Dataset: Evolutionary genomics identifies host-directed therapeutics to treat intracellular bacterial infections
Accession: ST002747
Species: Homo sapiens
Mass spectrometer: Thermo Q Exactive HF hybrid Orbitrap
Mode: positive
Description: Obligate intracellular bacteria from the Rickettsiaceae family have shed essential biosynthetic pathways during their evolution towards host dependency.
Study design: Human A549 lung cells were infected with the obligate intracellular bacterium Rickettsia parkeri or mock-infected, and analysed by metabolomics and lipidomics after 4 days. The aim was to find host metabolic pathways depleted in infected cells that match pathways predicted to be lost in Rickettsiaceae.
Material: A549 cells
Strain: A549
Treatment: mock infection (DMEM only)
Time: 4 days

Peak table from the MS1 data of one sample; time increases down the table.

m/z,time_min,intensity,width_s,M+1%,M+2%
239.225,12.26,7.5e5,41,-,-
1007.932,12.26,7.3e5,2,81,-
1028.993,12.26,5.9e6,4,74,-
1125.049,12.26,5.3e6,2,84,-
1047.045,12.26,4.0e6,2,81,33
1087.077,12.26,3.0e6,3,82,-
478.389,12.26,1.3e6,55,-,-
981.918,12.26,1.1e6,2,73,27
703.697,12.26,8.0e5,3,50,-
1209.148,12.26,7.7e5,3,84,-
1061.059,12.27,4.6e6,3,75,30
1331.250,12.27,3.8e6,2,108,58
1055.007,12.27,3.2e6,4,75,-
1169.115,12.27,2.6e6,3,83,-
1183.130,12.27,2.4e6,3,87,-
951.951,12.27,2.3e6,3,33,-
1081.022,12.27,1.2e6,6,64,-
1021.030,12.27,9.6e5,3,76,-
1195.130,12.27,9.3e5,3,73,-
1036.047,12.27,7.5e5,3,40,-
1073.016,12.28,8.4e6,3,77,31
1157.114,12.28,1.8e6,3,86,32
1143.099,12.28,1.8e6,3,77,32
462.306,12.28,8.4e5,43,-,-
1016.998,12.29,9.5e5,3,88,-
990.983,12.29,8.8e5,3,76,30
1113.045,12.29,8.8e5,2,87,-
1048.006,12.29,7.6e5,2,-,-
1031.009,12.31,3.7e6,3,75,-
1057.023,12.31,1.4e6,5,75,-
1115.108,12.31,1.0e6,3,81,-
1087.032,12.31,7.6e5,2,97,-
1127.066,12.32,4.9e6,3,80,34
1005.998,12.32,2.0e6,3,38,-
1197.147,12.32,1.1e6,3,82,41
1211.162,12.32,1.0e6,3,91,42
1075.080,12.32,8.6e5,2,73,28
1089.093,12.32,8.1e5,3,83,37
1153.079,12.32,7.9e5,3,86,-
1101.049,12.32,4.1e6,2,82,29
1399.314,12.32,2.4e6,2,107,66
1171.126,12.32,1.1e6,6,74,34
1185.145,12.32,1.0e6,3,102,31
1059.040,12.35,7.8e5,5,79,-
1130.083,12.37,9.1e5,3,47,12
228.105,12.71,1.8e6,33,-,-
235.238,12.72,9.9e5,39,12,-
249.254,12.72,7.5e5,58,16,-
353.157,12.73,1.4e6,4,17,-
397.184,12.73,1.0e6,4,18,-
368.425,12.73,9.8e5,3,30,-
331.210,12.74,7.3e5,2,16,-
226.952,12.74,1.4e6,4,-,-
430.914,12.74,1.0e6,2,7,-
242.121,12.75,9.5e5,3,10,-
245.270,12.76,1.0e6,2,13,-
